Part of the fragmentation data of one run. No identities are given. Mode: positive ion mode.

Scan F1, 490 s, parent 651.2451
(147.084, 6) (169.132, 8) (185.163, 5) (197.132, 3) (211.137, 5) (213.176, 3) (227.091, 3) (241.021, 3) (244.129, 50) (245.134, 8) (266.010, 4) (337.105, 100) (337.331, 3) (338.108, 21) (339.114, 5) (383.959, 3) (384.812, 3) (391.175, 5) (423.407, 5) (437.042, 3) (446.252, 3) (463.722, 5) (480.981, 3) (530.954, 3) (533.943, 3) (537.793, 3) (540.010, 4) (597.709, 3) (602.020, 6) (603.035, 3) (605.812, 4) (622.028, 4) (623.047, 3)

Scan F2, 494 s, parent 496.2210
(115.043, 4) (119.053, 4) (125.061, 7) (129.038, 3) (138.055, 2) (152.044, 3) (153.056, 9) (154.061, 12) (163.079, 3) (170.056, 17) (171.065, 3) (172.984, 3) (178.029, 3) (183.066, 3) (185.080, 100) (186.084, 12) (193.079, 4) (200.102, 3) (211.142, 3) (243.112, 3) (251.089, 3) (252.046, 3) (263.096, 3) (293.035, 2) (299.003, 3) (307.948, 2) (337.121, 4) (345.942, 3) (346.880, 3) (368.792, 3) (385.077, 2) (430.784, 3) (441.853, 3)

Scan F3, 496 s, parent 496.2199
(105.036, 3) (112.075, 3) (115.042, 5) (127.054, 2) (133.057, 4) (153.029, 2) (153.055, 22) (153.989, 2) (154.063, 6) (167.071, 10) (170.054, 3) (178.059, 5) (181.064, 5) (182.057, 6) (185.055, 3) (185.080, 100) (186.084, 8) (194.060, 8) (195.061, 4) (197.080, 5) (209.080, 14) (220.079, 3) (221.080, 5) (227.092, 11) (251.091, 9) (281.103, 9) (296.056, 3) (303.112, 3) (306.870, 3) (318.121, 2) (336.848, 3) (336.999, 2) (337.084, 3) (337.113, 3) (348.039, 3) (479.840, 3)

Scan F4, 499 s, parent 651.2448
(129.106, 3) (285.957, 2) (292.151, 4) (337.059, 3) (337.105, 100) (338.107, 21) (339.104, 4) (356.889, 2) (366.132, 3) (373.990, 3) (422.115, 3) (431.910, 3) (455.999, 2) (526.980, 2) (538.945, 3) (543.845, 3) (559.288, 3) (602.014, 3) (622.020, 10) (637.669, 3)

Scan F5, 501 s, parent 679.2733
(174.070, 6) (181.054, 6) (211.987, 7) (291.034, 7) (317.040, 8) (326.946, 5) (337.102, 38) (338.105, 8) (344.142, 6) (352.050, 6) (353.015, 5) (365.135, 100) (366.136, 8) (367.146, 6) (420.141, 7) (428.852, 6) (431.967, 10) (439.071, 7) (465.145, 6) (467.982, 6) (469.268, 7) (497.061, 6) (499.389, 9) (520.069, 6) (527.810, 5) (553.152, 7) (588.997, 6) (622.033, 13) (626.577, 6)

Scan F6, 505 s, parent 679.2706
(210.097, 6) (217.079, 7) (220.979, 6) (242.048, 5) (283.015, 6) (337.101, 32) (338.111, 11) (339.105, 6) (353.155, 7) (365.136, 100) (366.140, 12) (371.943, 5) (382.995, 9) (406.933, 5) (413.875, 6) (418.726, 5) (419.093, 5) (433.724, 5) (453.864, 5) (460.128, 5) (462.121, 5) (468.524, 5) (468.807, 5) (473.100, 5) (483.021, 5) (507.982, 5) (523.210, 5) (560.035, 5) (567.994, 5) (574.116, 5) (601.998, 5) (611.120, 5) (622.032, 8) (644.848, 4)

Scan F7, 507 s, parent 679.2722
(120.080, 6) (151.064, 7) (185.080, 6) (186.141, 7) (243.179, 6) (253.134, 5) (280.881, 6) (313.095, 5) (313.989, 5) (330.844, 5) (337.104, 44) (338.108, 6) (339.112, 5) (346.169, 5) (364.781, 5) (365.136, 100) (366.140, 11) (367.143, 9) (376.028, 6) (376.218, 6) (385.933, 5) (412.983, 6) (436.104, 6) (472.036, 9) (496.001, 6) (535.712, 5) (585.741, 6) (602.016, 5) (602.545, 5) (609.735, 6) (622.029, 18)

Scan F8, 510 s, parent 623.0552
(287.946, 5) (289.941, 5) (291.936, 4) (311.948, 5) (329.955, 4) (331.955, 13) (351.961, 9) (373.966, 5) (391.971, 4) (393.971, 21) (395.966, 6) (413.976, 14) (415.972, 12) (455.989, 16) (457.985, 4) (475.995, 20) (477.989, 31) (478.988, 6) (540.006, 100) (541.012, 11) (558.016, 29)

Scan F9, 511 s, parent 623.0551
(289.945, 5) (331.954, 12) (333.949, 4) (351.959, 10) (353.958, 6) (373.964, 4) (393.970, 23) (395.969, 4) (413.976, 14) (415.972, 11) (455.987, 21) (457.981, 7) (475.995, 20) (477.990, 39) (478.988, 5) (540.006, 100) (541.008, 12) (558.017, 36)

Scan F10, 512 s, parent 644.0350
(149.058, 62) (215.902, 28) (277.005, 23) (309.894, 31) (352.917, 24) (359.890, 26) (365.145, 23) (373.974, 24) (390.281, 32) (393.036, 27) (399.941, 29) (413.118, 29) (420.977, 30) (430.388, 26) (435.983, 36) (449.946, 30) (462.957, 26) (531.008, 26) (538.936, 36) (540.012, 24) (540.789, 23) (548.776, 24) (551.122, 26) (597.958, 26) (602.026, 100)

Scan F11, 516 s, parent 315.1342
(105.034, 38) (106.035, 13) (107.042, 5) (111.071, 3) (149.059, 100) (150.065, 18) (154.998, 4) (162.985, 3) (183.908, 4) (187.089, 5) (199.072, 5) (202.017, 5) (204.954, 5) (209.047, 3) (217.902, 3) (219.052, 4) (219.992, 3) (221.055, 3) (236.968, 4) (240.877, 3) (241.884, 3) (313.157, 3) (313.200, 4)

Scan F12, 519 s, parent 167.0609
(115.003, 19) (124.079, 9) (126.051, 11) (130.063, 9) (133.012, 31) (134.991, 9) (135.015, 12) (139.000, 8) (139.131, 10) (143.000, 8) (144.031, 8) (151.024, 100) (152.023, 28) (153.003, 11) (156.955, 9) (157.001, 10)

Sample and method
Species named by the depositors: Colostethus panamansis
MS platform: maXis
Study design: Bacterial isolates cultured from the skin of Panamanian rocket frogs were extracted and profiled by LC-MS/MS to map metabolites onto a 3D frog model. Isolates come from dorsal and ventral body regions of four frogs. Controls include an R2A medium blank and pure compounds.
Setting: ventral skin
Extract: ethyl acetate
Medium: R2A broth
Study: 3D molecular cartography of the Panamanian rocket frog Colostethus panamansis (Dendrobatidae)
